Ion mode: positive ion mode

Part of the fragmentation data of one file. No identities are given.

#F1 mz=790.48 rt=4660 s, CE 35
485.35 ... 1968
627.06 ... 1609
658.19 ... 1175
661.31 ... 1339
665.35 ... 1243
672.80 ... 1224
699.08 ... 2367
700.97 ... 2136
702.49 ... 1813
712.21 ... 1600
716.16 ... 2348
717.59 ... 1267
718.58 ... 2403
720.55 ... 1936
721.58 ... 2055
722.61 ... 2057
724.25 ... 1108
724.98 ... 1116
726.23 ... 3391
727.11 ... 2309
728.32 ... 1767
729.91 ... 3073
745.67 ... 2207
746.52 ... 2257
747.30 ... 2844
771.63 ... 4038
772.52 ... 9999
773.63 ... 9833
774.70 ... 7865
775.74 ... 6659
776.77 ... 2010
777.48 ... 2413
778.15 ... 4038
778.84 ... 2267
779.97 ... 1455
781.23 ... 4541

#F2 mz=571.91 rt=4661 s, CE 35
202.05 ... 2020
284.25 ... 602
294.97 ... 399
324.21 ... 640
331.24 ... 583
371.24 ... 9999
372.41 ... 1925
384.23 ... 577
385.34 ... 690
397.35 ... 521
402.36 ... 379
403.36 ... 371
435.77 ... 526
453.39 ... 545
489.16 ... 394
497.85 ... 652
499.16 ... 443
508.89 ... 415
511.39 ... 372
512.20 ... 361
513.46 ... 558
527.19 ... 743
528.03 ... 528
528.84 ... 632
529.69 ... 776
551.39 ... 550
553.13 ... 1551
554.26 ... 3940
555.23 ... 423
556.47 ... 3032
558.71 ... 985
559.90 ... 1783
560.79 ... 1672
561.75 ... 1642
562.77 ... 1037
571.72 ... 386

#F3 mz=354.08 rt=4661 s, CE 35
227.13 ... 1450
264.00 ... 1390
267.96 ... 2095
279.83 ... 2531
281.93 ... 4826
282.97 ... 3415
284.90 ... 1193
289.96 ... 1383
292.76 ... 1632
293.93 ... 2264
295.66 ... 1969
297.03 ... 1887
300.07 ... 1254
308.92 ... 2196
310.07 ... 7914
310.95 ... 6503
312.01 ... 2204
313.01 ... 3823
317.34 ... 1413
326.10 ... 2549
326.88 ... 3752
327.96 ... 5048
328.78 ... 2907
330.07 ... 2903
330.86 ... 2005
335.20 ... 5244
336.04 ... 8280
338.94 ... 2104
341.93 ... 2903
343.49 ... 3091
344.92 ... 9999
345.97 ... 2254
347.77 ... 1400
348.83 ... 1618
351.01 ... 5385
353.91 ... 9481

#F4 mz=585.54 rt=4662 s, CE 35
397.18 ... 5126
398.35 ... 9999
440.12 ... 427
476.90 ... 315
484.95 ... 343
495.02 ... 1054
510.76 ... 2486
518.39 ... 307
523.20 ... 642
524.20 ... 929
525.94 ... 439
528.28 ... 360
540.00 ... 326
541.03 ... 344
542.02 ... 625
542.75 ... 442
543.89 ... 385
567.43 ... 1473
568.62 ... 433
573.01 ... 2142
574.34 ... 2091
576.34 ... 2127
585.85 ... 573

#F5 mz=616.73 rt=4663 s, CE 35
199.80 ... 1039
341.79 ... 1139
349.13 ... 1282
445.51 ... 1222
458.75 ... 2274
460.33 ... 1016
486.01 ... 1000
492.03 ... 1410
499.40 ... 965
501.96 ... 1650
509.02 ... 1189
531.42 ... 1664
532.63 ... 4350
534.68 ... 1044
539.70 ... 2536
540.86 ... 1583
541.49 ... 1036
546.17 ... 1429
547.67 ... 2512
550.87 ... 2649
551.89 ... 1443
552.80 ... 1952
556.30 ... 1166
572.06 ... 3899
573.03 ... 2204
575.70 ... 4065
590.60 ... 1130
596.44 ... 1313
598.39 ... 8671
599.40 ... 4260
602.06 ... 3647
604.45 ... 9999
605.29 ... 4201
606.36 ... 2544
607.41 ... 6952
608.12 ... 1387

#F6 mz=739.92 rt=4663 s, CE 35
284.33 ... 790
511.14 ... 1181
564.51 ... 820
573.29 ... 763
592.02 ... 1101
594.63 ... 1629
600.85 ... 784
603.74 ... 806
605.73 ... 1581
618.73 ... 881
621.19 ... 876
628.01 ... 793
629.85 ... 832
630.46 ... 851
648.11 ... 906
666.74 ... 1142
667.73 ... 1393
671.70 ... 1803
673.80 ... 793
677.19 ... 2077
678.07 ... 898
679.06 ... 1617
679.74 ... 1559
695.19 ... 1874
696.00 ... 1103
720.11 ... 3728
721.37 ... 6147
722.02 ... 9999
723.18 ... 3525
724.26 ... 6450
725.25 ... 1970
725.99 ... 1444
727.09 ... 2186
727.86 ... 2436
728.99 ... 1067
730.25 ... 3662

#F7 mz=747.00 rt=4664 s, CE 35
426.84 ... 1794
497.05 ... 605
505.85 ... 664
508.41 ... 4882
509.14 ... 529
544.55 ... 1179
546.27 ... 897
553.47 ... 1898
555.41 ... 2390
557.93 ... 644
562.34 ... 2459
581.52 ... 486
594.32 ... 686
597.99 ... 653
602.89 ... 2964
603.52 ... 936
608.55 ... 3598
611.95 ... 9999
627.65 ... 861
628.48 ... 697
635.10 ... 1034
636.90 ... 5458
637.56 ... 503
656.25 ... 478
660.90 ... 744
670.77 ... 475
675.67 ... 1349
679.49 ... 2785
680.62 ... 642
684.62 ... 9496
685.74 ... 709
728.71 ... 1189
730.51 ... 612
731.78 ... 1749
734.40 ... 760
735.68 ... 625

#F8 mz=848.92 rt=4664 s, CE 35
341.34 ... 1190
365.02 ... 1803
434.37 ... 743
456.36 ... 1310
496.39 ... 853
522.50 ... 754
547.23 ... 1614
553.91 ... 1078
558.56 ... 833
588.61 ... 958
605.91 ... 1683
638.44 ... 1598
656.14 ... 847
661.68 ... 1025
676.23 ... 1122
697.55 ... 1090
699.50 ... 1094
732.32 ... 870
764.48 ... 776
770.87 ... 1932
771.66 ... 2304
773.87 ... 1963
776.14 ... 3188
784.17 ... 1467
784.92 ... 1161
787.03 ... 1412
788.04 ... 4875
791.06 ... 1064
829.18 ... 9999
831.50 ... 2651
832.36 ... 3449
834.11 ... 956
835.54 ... 1229
836.85 ... 1972
837.70 ... 3444
839.85 ... 1167

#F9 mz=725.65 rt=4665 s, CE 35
394.05 ... 1955
465.35 ... 1267
468.14 ... 1081
567.94 ... 1271
575.45 ... 1835
577.84 ... 1465
585.43 ... 1505
588.09 ... 1248
600.00 ... 1527
603.12 ... 1899
606.69 ... 1786
617.86 ... 1125
619.47 ... 1338
646.28 ... 1340
647.36 ... 1362
650.49 ... 2158
651.11 ... 2339
652.64 ... 1147
655.18 ... 1930
657.48 ... 1509
659.85 ... 2278
660.99 ... 3017
668.14 ... 1538
681.19 ... 1399
682.98 ... 2084
684.32 ... 1234
705.13 ... 4350
707.32 ... 9999
708.12 ... 4277
708.75 ... 3327
709.72 ... 2406
710.54 ... 4650
712.71 ... 3398
713.46 ... 4665
714.64 ... 3176
716.00 ... 4643

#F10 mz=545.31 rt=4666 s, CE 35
288.31 ... 1810
322.47 ... 9408
374.33 ... 1857
382.91 ... 7494
395.29 ... 1659
401.14 ... 1548
419.26 ... 2668
429.19 ... 2739
433.11 ... 4050
437.72 ... 4379
438.36 ... 2942
455.45 ... 1727
456.17 ... 3142
468.00 ... 1754
475.50 ... 7675
481.09 ... 1766
484.16 ... 2199
485.07 ... 2334
486.30 ... 2140
500.27 ... 5991
501.08 ... 7465
502.14 ... 1953
503.20 ... 3215
524.87 ... 3857
527.18 ... 9999
528.41 ... 3452
529.55 ... 3029
530.53 ... 1726
531.27 ... 2281
532.30 ... 1836
533.19 ... 2281
534.20 ... 2126
535.36 ... 3269
536.36 ... 2866
539.58 ... 4223
540.44 ... 2802

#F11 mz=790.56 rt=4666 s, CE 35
353.06 ... 1568
422.29 ... 1459
475.44 ... 2649
485.27 ... 5839
627.60 ... 1153
639.46 ... 1232
643.86 ... 1636
661.85 ... 2267
665.57 ... 2469
672.61 ... 1545
696.97 ... 1936
697.67 ... 1656
702.25 ... 1114
704.17 ... 2221
713.55 ... 2734
717.33 ... 2507
720.06 ... 2170
724.30 ... 3444
726.26 ... 1974
728.35 ... 3711
729.42 ... 1767
745.71 ... 1833
746.61 ... 4936
747.73 ... 3012
770.19 ... 1993
770.93 ... 2353
772.35 ... 7978
773.45 ... 9999
774.21 ... 1278
774.89 ... 4831
775.72 ... 5580
776.62 ... 2065
777.93 ... 6279
778.94 ... 4992
780.75 ... 3098
781.53 ... 4909

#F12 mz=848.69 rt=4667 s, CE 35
384.45 ... 1173
402.29 ... 1268
511.98 ... 1247
513.51 ... 1289
614.48 ... 2502
617.29 ... 1423
628.90 ... 1247
637.10 ... 1238
644.36 ... 1601
662.80 ... 3276
663.62 ... 1171
678.63 ... 2685
712.60 ... 2068
715.28 ... 1170
717.88 ... 1774
734.47 ... 3217
755.10 ... 2824
762.14 ... 1345
769.87 ... 1348
773.23 ... 2424
781.39 ... 1616
785.07 ... 3230
787.86 ... 2082
793.41 ... 4265
802.38 ... 1897
804.29 ... 4025
828.47 ... 2270
830.55 ... 8139
832.09 ... 6518
833.16 ... 2766
835.29 ... 9999
836.84 ... 5190
837.57 ... 6337
839.26 ... 1715
840.14 ... 1726
840.83 ... 1405

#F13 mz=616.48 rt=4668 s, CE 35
178.12 ... 1440
199.19 ... 1654
362.04 ... 1175
417.19 ... 1191
459.56 ... 1272
475.20 ... 1455
478.47 ... 1572
485.91 ... 1979
488.18 ... 1174
499.56 ... 1369
500.87 ... 2612
501.81 ... 1649
502.59 ... 1202
504.87 ... 1869
522.42 ... 2868
525.50 ... 2175
534.30 ... 1351
535.67 ... 2281
541.92 ... 1670
545.00 ... 1784
547.13 ... 2707
549.17 ... 1606
550.58 ... 1863
552.12 ... 1639
556.44 ... 1470
572.39 ... 5991
573.33 ... 1529
590.35 ... 1566
596.16 ... 3010
598.25 ... 9999
603.78 ... 1755
604.54 ... 1490
606.96 ... 9794
608.75 ... 3203
614.12 ... 1191
616.25 ... 1611

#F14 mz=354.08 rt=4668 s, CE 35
231.93 ... 1115
263.90 ... 1216
279.40 ... 2566
281.79 ... 3415
282.79 ... 2425
283.67 ... 1158
292.87 ... 1396
294.19 ... 1312
296.00 ... 1374
298.14 ... 1142
300.86 ... 1155
307.88 ... 1529
309.05 ... 1849
309.81 ... 2184
310.78 ... 6005
311.95 ... 1931
313.05 ... 4521
314.13 ... 1141
325.90 ... 2474
327.05 ... 5063
328.12 ... 2447
328.92 ... 2988
329.80 ... 2971
331.00 ... 4189
332.14 ... 1618
335.20 ... 2524
336.10 ... 6093
339.15 ... 1784
340.37 ... 2636
341.35 ... 1361
342.11 ... 1922
343.60 ... 3496
344.79 ... 9252
348.83 ... 2048
351.86 ... 3081
353.94 ... 9999

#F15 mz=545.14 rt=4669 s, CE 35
322.36 ... 9999
331.37 ... 1963
355.32 ... 1374
373.87 ... 1442
382.55 ... 3354
383.31 ... 1665
391.54 ... 2351
409.98 ... 1361
417.04 ... 1955
419.20 ... 2060
433.19 ... 2724
437.70 ... 3281
438.41 ... 2342
455.02 ... 2081
455.82 ... 4218
461.67 ... 2386
469.39 ... 1559
473.58 ... 1626
475.33 ... 7841
476.46 ... 1869
484.64 ... 2490
486.48 ... 5449
499.86 ... 2685
500.98 ... 6659
501.58 ... 1853
502.66 ... 2829
525.52 ... 2318
526.51 ... 5576
527.29 ... 5292
528.44 ... 3801
530.82 ... 1838
533.24 ... 2387
534.17 ... 3195
534.84 ... 3293
535.89 ... 3996
540.08 ... 4782

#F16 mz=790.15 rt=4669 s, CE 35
598.10 ... 1111
625.43 ... 792
644.79 ... 723
674.50 ... 716
677.39 ... 1005
701.85 ... 1601
703.98 ... 736
705.26 ... 1612
707.80 ... 1310
708.57 ... 793
709.95 ... 1044
710.95 ... 838
716.01 ... 1665
717.04 ... 784
719.75 ... 1622
720.58 ... 1041
723.55 ... 1147
725.29 ... 1977
726.13 ... 2507
727.62 ... 799
728.75 ... 1382
730.65 ... 772
745.76 ... 1595
746.99 ... 1161
748.03 ... 1091
770.15 ... 4409
771.75 ... 9999
772.66 ... 8974
773.54 ... 2951
774.37 ... 1108
775.04 ... 2549
775.91 ... 1998
778.10 ... 6586
779.09 ... 1431
780.59 ... 2810
781.87 ... 842

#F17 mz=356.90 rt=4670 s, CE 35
200.71 ... 1737
268.02 ... 3037
285.13 ... 3161
286.05 ... 7114
287.02 ... 2802
293.03 ... 1507
295.41 ... 1797
297.15 ... 1404
299.81 ... 2197
300.86 ... 2737
311.02 ... 1645
311.99 ... 1482
312.87 ... 2866
313.83 ... 1655
314.66 ... 1357
315.79 ... 2494
321.04 ... 1255
328.20 ... 2038
329.77 ... 1515
330.80 ... 1529
331.80 ... 2490
332.84 ... 2026
333.97 ... 3374
338.31 ... 3423
339.42 ... 3405
340.20 ... 1500
341.14 ... 1772
342.42 ... 1933
344.67 ... 1712
345.74 ... 2888
346.80 ... 3684
347.92 ... 2330
351.47 ... 2822
353.16 ... 1988
354.05 ... 1708
356.94 ... 9999

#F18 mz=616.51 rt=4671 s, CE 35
294.88 ... 1164
334.36 ... 1084
386.32 ... 934
431.36 ... 1175
438.19 ... 970
472.15 ... 1284
475.15 ... 1007
476.89 ... 1155
491.73 ... 1267
508.76 ... 939
523.16 ... 2104
524.12 ... 1102
527.78 ... 1158
529.22 ... 1683
533.01 ... 1193
537.62 ... 2063
543.63 ... 1949
552.12 ... 1182
553.71 ... 1066
556.22 ... 1188
556.89 ... 1308
557.67 ... 3364
560.42 ... 3095
572.06 ... 1664
573.23 ... 2458
575.00 ... 1594
576.80 ... 999
598.50 ... 9999
599.55 ... 6205
601.28 ... 8720
603.84 ... 2162
604.71 ... 1144
605.41 ... 1258
606.81 ... 5820
608.07 ... 4255
616.73 ... 1106

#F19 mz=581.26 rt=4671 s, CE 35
394.25 ... 9999
411.24 ... 2242
411.88 ... 3735

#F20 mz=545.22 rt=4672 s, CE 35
171.02 ... 1467
322.35 ... 9999
331.22 ... 1644
355.29 ... 1467
372.64 ... 1365
373.63 ... 1422
382.90 ... 6542
388.31 ... 2007
420.15 ... 1739
429.54 ... 2805
432.83 ... 4277
438.00 ... 7162
438.91 ... 1631
454.82 ... 1992
455.86 ... 4555
461.84 ... 1885
475.43 ... 7387
481.15 ... 1590
484.74 ... 1731
486.28 ... 3193
487.30 ... 1372
500.40 ... 5082
501.08 ... 7953
502.26 ... 2296
503.15 ... 1667
526.45 ... 3171
527.43 ... 4729
529.82 ... 3266
530.64 ... 1517
531.64 ... 1369
533.25 ... 4882
534.41 ... 4650
535.29 ... 3125
536.15 ... 3213
539.75 ... 4172
540.49 ... 1820

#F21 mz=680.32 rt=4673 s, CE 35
409.43 ... 2101
435.55 ... 960
465.30 ... 964
477.92 ... 951
488.50 ... 1535
506.17 ... 1058
512.03 ... 1049
517.74 ... 1052
545.55 ... 1089
548.95 ... 967
550.40 ... 1546
560.06 ... 1448
560.82 ... 1185
586.86 ... 3557
600.67 ... 1162
601.99 ... 3029
608.44 ... 944
609.44 ... 1157
613.24 ... 1786
613.98 ... 1261
616.00 ... 3327
617.13 ... 1362
620.14 ... 3095
620.86 ... 1410
623.33 ... 1266
637.57 ... 2121
660.44 ... 1420
661.65 ... 5839
662.44 ... 2142
663.61 ... 3149
664.99 ... 9999
666.43 ... 1366
667.91 ... 5737
670.47 ... 3730
671.16 ... 1232
677.85 ... 1902

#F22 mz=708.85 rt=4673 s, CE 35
342.29 ... 1405
371.41 ... 1136
439.24 ... 1714
459.32 ... 1022
510.31 ... 2468
527.43 ... 1588
541.64 ... 886
543.08 ... 1204
581.29 ... 1498
591.72 ... 721
594.28 ... 941
598.26 ... 1204
601.15 ... 702
603.27 ... 764
617.03 ... 822
622.28 ... 1369
626.28 ... 729
628.38 ... 1055
635.00 ... 890
637.99 ... 1452
638.99 ... 882
644.71 ... 1431
646.10 ... 1929
664.75 ... 1621
689.33 ... 1277
690.24 ... 3640
691.03 ... 2573
691.71 ... 2174
692.51 ... 2095
693.54 ... 6723
694.49 ... 4050
695.57 ... 1916
696.86 ... 9999
697.61 ... 2629
698.81 ... 4580
699.66 ... 2602

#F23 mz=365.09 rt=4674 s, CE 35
250.10 ... 1197
276.97 ... 2324
277.83 ... 1316
279.01 ... 1125
291.86 ... 942
292.80 ... 1745
294.01 ... 1881
295.74 ... 2002
300.59 ... 1140
305.23 ... 1062
306.86 ... 1732
308.54 ... 976
309.16 ... 987
309.96 ... 954
311.93 ... 1042
319.86 ... 3872
320.82 ... 6928
321.79 ... 5986
323.24 ... 5331
324.55 ... 1745
337.02 ... 2313
338.73 ... 2866
339.97 ... 1649
341.00 ... 1958
341.85 ... 1813
346.33 ... 7104
347.19 ... 9999
348.09 ... 1194
353.29 ... 3689
355.83 ... 3225
356.73 ... 1055
359.09 ... 1001
360.01 ... 1178
362.07 ... 4406
363.04 ... 1765
365.04 ... 4167

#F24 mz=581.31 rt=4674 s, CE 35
394.19 ... 9999
411.24 ... 2252
411.98 ... 3796

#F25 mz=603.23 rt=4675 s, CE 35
215.17 ... 2070
259.11 ... 769
303.15 ... 1667
347.22 ... 2551
348.21 ... 470
366.35 ... 2325
382.45 ... 553
391.36 ... 1677
415.84 ... 588
435.43 ... 1799
444.16 ... 1304
462.20 ... 2329
479.16 ... 2539
484.38 ... 3850
517.44 ... 496
523.39 ... 910
529.50 ... 360
536.70 ... 785
541.12 ... 2488
541.82 ... 411
545.14 ... 871
546.49 ... 431
551.64 ... 400
558.95 ... 776
559.75 ... 856
561.55 ... 901
563.86 ... 510
576.04 ... 383
583.26 ... 556
584.11 ... 2210
585.43 ... 9999
586.34 ... 1060
590.87 ... 542
592.22 ... 1023
593.84 ... 1644
603.44 ... 950

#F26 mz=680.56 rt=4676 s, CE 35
458.47 ... 1512
459.64 ... 1407
512.32 ... 1409
518.49 ... 2252
522.79 ... 2334
529.09 ... 1444
550.81 ... 1549
556.81 ... 1461
568.27 ... 2135
570.72 ... 1643
572.05 ... 2445
576.91 ... 1387
589.84 ... 1562
597.35 ... 2269
599.96 ... 2459
605.62 ... 1752
607.57 ... 2539
610.42 ... 1578
616.38 ... 1634
617.34 ... 2966
622.29 ... 1551
623.00 ... 1505
635.42 ... 1471
636.39 ... 1499
637.37 ... 2944
660.56 ... 2820
661.88 ... 7856
662.76 ... 9301
663.91 ... 1858
665.14 ... 8183
666.16 ... 7572
667.57 ... 9999
668.99 ... 9901
669.69 ... 1620
670.97 ... 7377
672.06 ... 1332

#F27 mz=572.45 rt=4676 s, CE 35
201.96 ... 895
267.21 ... 1328
294.97 ... 2191
295.96 ... 579
371.26 ... 2314
372.18 ... 3213
376.31 ... 1299
394.34 ... 785
437.49 ... 785
453.99 ... 629
485.79 ... 541
489.24 ... 632
498.64 ... 510
500.73 ... 771
501.46 ... 652
508.41 ... 718
509.69 ... 895
511.32 ... 647
512.02 ... 703
513.21 ... 586
514.03 ... 892
527.10 ... 861
527.95 ... 814
529.57 ... 773
530.72 ... 709
552.31 ... 1675
553.76 ... 2768
554.49 ... 2180
555.46 ... 1937
556.63 ... 9999
557.92 ... 1302
559.06 ... 1916
560.31 ... 4509
561.28 ... 5458
562.16 ... 1478
563.62 ... 2062

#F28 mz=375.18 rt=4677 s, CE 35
246.82 ... 2732
248.06 ... 1216
264.56 ... 4025
284.85 ... 1723
291.03 ... 1599
300.93 ... 3840
304.15 ... 1553
305.03 ... 1804
310.98 ... 2593
314.98 ... 1340
319.00 ... 2842
329.88 ... 1849
330.92 ... 7802
331.96 ... 6142
333.56 ... 4206
336.59 ... 1780
340.44 ... 2060
346.62 ... 2457
348.81 ... 3169
349.82 ... 2093
351.04 ... 2993
351.89 ... 3159
352.76 ... 1388
355.03 ... 1730
357.08 ... 9999
358.29 ... 3772
362.64 ... 2189
363.61 ... 5429
364.62 ... 3022
366.05 ... 3003
367.07 ... 1622
369.24 ... 2281
370.09 ... 1774
372.06 ... 3493
373.03 ... 3816
375.51 ... 5385

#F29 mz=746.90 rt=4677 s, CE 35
427.00 ... 1601
496.84 ... 1140
508.61 ... 4240
532.47 ... 872
553.45 ... 631
555.48 ... 2639
557.60 ... 914
562.49 ... 1277
585.92 ... 839
594.36 ... 701
597.99 ... 1450
602.92 ... 2702
608.54 ... 2169
611.88 ... 6244
626.91 ... 850
627.99 ... 1158
628.74 ... 875
634.78 ... 782
637.04 ... 4858
658.17 ... 648
671.02 ... 766
675.55 ... 1650
679.08 ... 1825
680.78 ... 946
684.62 ... 9999
688.00 ... 959
703.70 ... 662
704.61 ... 721
728.45 ... 1802
729.30 ... 2158
730.79 ... 2705
731.58 ... 2517
733.10 ... 2510
734.31 ... 2138
735.46 ... 2434
737.62 ... 1944

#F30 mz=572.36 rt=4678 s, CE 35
202.17 ... 1127
215.15 ... 653
267.13 ... 1623
295.17 ... 2705
296.17 ... 613
324.24 ... 602
371.11 ... 4797
372.37 ... 2905
376.17 ... 1953
394.05 ... 878
437.34 ... 726
465.12 ... 622
497.71 ... 1146
498.68 ... 756
500.82 ... 679
506.55 ... 625
508.09 ... 648
510.50 ... 1714
512.43 ... 850
527.23 ... 684
529.21 ... 662
530.06 ... 1009
551.80 ... 817
553.02 ... 2142
553.66 ... 1273
554.32 ... 3701
555.43 ... 1715
556.54 ... 9999
557.73 ... 635
558.43 ... 821
559.98 ... 2257
560.84 ... 6630
561.87 ... 1476
563.03 ... 2497
563.77 ... 1244
572.36 ... 606

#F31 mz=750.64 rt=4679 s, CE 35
239.98 ... 1105
258.26 ... 998
260.27 ... 1040
308.10 ... 1380
309.27 ... 1142
315.28 ... 1179
353.23 ... 3044
354.16 ... 2225
370.92 ... 2109
388.32 ... 1413
422.23 ... 1595
440.29 ... 2347
450.35 ... 1947
457.43 ... 1214
466.56 ... 1236
467.28 ... 4665
468.30 ... 2763
475.36 ... 7665
485.29 ... 5361
508.45 ... 2196
565.46 ... 8129
621.84 ... 5190
656.74 ... 2218
661.50 ... 7177
665.46 ... 9999
666.11 ... 1067
685.22 ... 1163
688.75 ... 1389
689.83 ... 1365
732.85 ... 5219
734.66 ... 1090
735.57 ... 1769
737.05 ... 1020
738.09 ... 2431
739.06 ... 2087
741.23 ... 1782

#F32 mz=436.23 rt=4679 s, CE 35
191.16 ... 4055
215.98 ... 2142
242.10 ... 2159
288.03 ... 1946
304.25 ... 1658
317.97 ... 1424
323.27 ... 1377
331.89 ... 2394
345.84 ... 3718
346.85 ... 6157
348.40 ... 1368
358.30 ... 4021
359.46 ... 976
361.88 ... 1013
362.99 ... 1066
363.99 ... 2340
364.86 ... 1446
376.48 ... 1202
377.95 ... 1695
379.42 ... 900
382.41 ... 963
390.94 ... 1540
392.02 ... 1673
393.95 ... 1703
394.94 ... 1034
400.28 ... 9999
407.89 ... 1691
408.94 ... 1352
410.36 ... 1487
412.59 ... 1121
417.65 ... 1684
418.34 ... 4365
419.22 ... 1876
424.46 ... 1605
427.05 ... 7909
436.05 ... 2358

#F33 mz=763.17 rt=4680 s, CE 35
538.16 ... 489
555.56 ... 525
584.13 ... 481
588.53 ... 812
597.07 ... 1227
597.97 ... 515
606.08 ... 2428
615.84 ... 427
616.99 ... 464
639.27 ... 449
640.14 ... 430
644.53 ... 757
645.64 ... 579
648.29 ... 470
653.47 ... 2322
654.13 ... 2267
683.62 ... 425
692.63 ... 1944
697.01 ... 931
698.49 ... 451
699.34 ... 488
700.64 ... 513
702.80 ... 846
718.29 ... 889
719.92 ... 953
721.32 ... 529
742.33 ... 1329
744.66 ... 1089
745.38 ... 1433
746.65 ... 2829
747.85 ... 9999
748.65 ... 1681
749.99 ... 1485
750.82 ... 8608
752.14 ... 552
753.50 ... 1882

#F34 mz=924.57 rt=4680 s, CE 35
467.97 ... 1341
601.53 ... 2573
618.40 ... 1417
704.57 ... 1632
722.57 ... 1311
735.98 ... 1684
745.60 ... 1435
746.59 ... 1542
748.10 ... 1372
758.59 ... 1433
763.48 ... 9750
764.62 ... 1784
786.31 ... 2252
791.46 ... 3049
793.91 ... 2262
796.97 ... 9999
799.99 ... 1765
803.07 ... 1820
804.13 ... 2037
810.95 ... 1813
812.54 ... 4462
813.43 ... 8725
845.01 ... 1809
845.90 ... 1692
846.90 ... 2481
849.88 ... 2903
856.42 ... 1302
858.26 ... 1686
859.85 ... 4304
860.87 ... 1416
862.62 ... 1211
881.07 ... 2485
906.23 ... 2063
907.64 ... 3164
913.03 ... 2394
915.61 ... 3134

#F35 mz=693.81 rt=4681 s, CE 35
354.27 ... 1124
411.85 ... 1183
443.27 ... 1162
506.70 ... 2014
510.60 ... 1284
516.50 ... 1258
520.32 ... 1110
558.69 ... 1413
579.88 ... 1451
580.84 ... 1406
603.42 ... 1590
608.33 ... 1191
616.71 ... 1102
619.20 ... 1759
619.97 ... 2361
625.19 ... 2710
626.41 ... 3647
631.05 ... 1335
632.01 ... 1603
635.12 ... 2169
649.32 ... 3337
651.81 ... 1457
653.67 ... 1268
673.67 ... 1472
675.37 ... 7416
676.47 ... 3894
677.37 ... 3530
678.57 ... 3801
679.38 ... 1101
680.25 ... 4548
681.20 ... 9999
682.36 ... 3220
683.14 ... 5527
684.10 ... 2878
684.70 ... 4790
685.45 ... 2304

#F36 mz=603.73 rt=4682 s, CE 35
199.92 ... 5063
227.98 ... 2079
357.36 ... 1659
394.39 ... 1871
445.43 ... 2505
455.27 ... 1501
459.17 ... 1526
475.49 ... 1466
476.42 ... 1661
481.85 ... 1387
484.40 ... 2024
485.53 ... 3449
490.31 ... 1410
515.24 ... 1817
520.34 ... 2010
529.81 ... 2448
531.47 ... 2588
536.32 ... 1417
540.34 ... 4001
541.31 ... 1710
543.33 ... 1714
545.31 ... 1656
546.63 ... 1631
559.08 ... 7099
560.31 ... 4658
562.48 ... 4519
584.70 ... 5795
585.54 ... 3786
586.46 ... 5805
587.72 ... 3891
588.53 ... 2469
591.41 ... 9999
592.21 ... 4831
593.31 ... 2209
594.22 ... 1554
603.95 ... 2075

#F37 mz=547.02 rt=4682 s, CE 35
322.81 ... 1979
331.21 ... 2937
355.20 ... 3310
356.36 ... 1924
370.52 ... 2214
383.41 ... 1716
384.39 ... 3574
385.48 ... 4995
386.40 ... 1404
419.01 ... 1304
434.58 ... 9999
435.21 ... 4128
435.94 ... 1338
439.15 ... 1620
440.10 ... 5058
440.82 ... 4233
475.19 ... 8588
476.45 ... 3549
483.37 ... 1857
490.77 ... 1450
501.98 ... 2005
503.24 ... 1301
504.17 ... 2213
523.34 ... 1382
525.30 ... 1254
528.36 ... 7265
529.34 ... 5141
531.22 ... 1600
532.06 ... 1686
534.56 ... 1645
536.72 ... 2313
537.90 ... 2549
541.21 ... 3396
542.19 ... 7773
543.16 ... 3081
546.73 ... 1356

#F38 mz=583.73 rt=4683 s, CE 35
394.40 ... 1463
395.31 ... 5795
396.35 ... 9999
397.20 ... 2300
411.16 ... 1579
412.26 ... 997
413.79 ... 1638
425.77 ... 915
446.96 ... 868
464.22 ... 962
491.71 ... 953
492.93 ... 1284
499.21 ... 2240
502.98 ... 1712
508.40 ... 1249
509.30 ... 1518
511.86 ... 2049
517.54 ... 1448
520.69 ... 868
522.22 ... 1579
523.53 ... 2298
524.62 ... 3413
525.60 ... 2776
532.82 ... 908
539.26 ... 1579
540.09 ... 2189
541.06 ... 2697
559.77 ... 1202
563.09 ... 1528
565.44 ... 2265
566.34 ... 4587
567.39 ... 1086
568.39 ... 1859
571.67 ... 2683
572.91 ... 3137
583.67 ... 1337

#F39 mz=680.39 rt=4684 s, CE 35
370.76 ... 1455
435.49 ... 591
445.57 ... 901
447.39 ... 692
451.25 ... 695
471.09 ... 1337
481.30 ... 1183
528.10 ... 797
530.02 ... 608
530.84 ... 610
549.06 ... 767
588.66 ... 809
592.03 ... 1160
593.87 ... 1517
604.01 ... 1402
607.57 ... 617
613.74 ... 902
616.29 ... 1365
617.49 ... 1633
618.57 ... 887
619.65 ... 1080
622.56 ... 930
635.50 ... 1173
636.11 ... 2026
637.55 ... 2851
638.34 ... 613
660.99 ... 2588
661.77 ... 2185
662.68 ... 7304
663.77 ... 3579
664.59 ... 9999
665.45 ... 896
667.95 ... 5434
669.83 ... 3159
670.96 ... 6694
671.79 ... 817

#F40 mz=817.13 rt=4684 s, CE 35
388.16 ... 726
574.60 ... 774
583.51 ... 1618
638.67 ... 1725
644.52 ... 706
647.29 ... 633
647.94 ... 590
674.65 ... 1234
683.28 ... 773
694.71 ... 1234
695.61 ... 1327
703.90 ... 2651
704.56 ... 1532
726.22 ... 1546
726.95 ... 1238
727.56 ... 585
730.80 ... 1073
731.48 ... 742
737.64 ... 1276
738.85 ... 972
739.98 ... 2112
740.74 ... 1377
741.68 ... 1297
744.15 ... 2527
745.05 ... 1476
745.95 ... 3012
746.65 ... 2455
747.75 ... 1014
750.31 ... 4177
751.06 ... 2088
753.19 ... 6410
754.08 ... 667
755.12 ... 9999
759.23 ... 2983
773.38 ... 1131
801.92 ... 1007
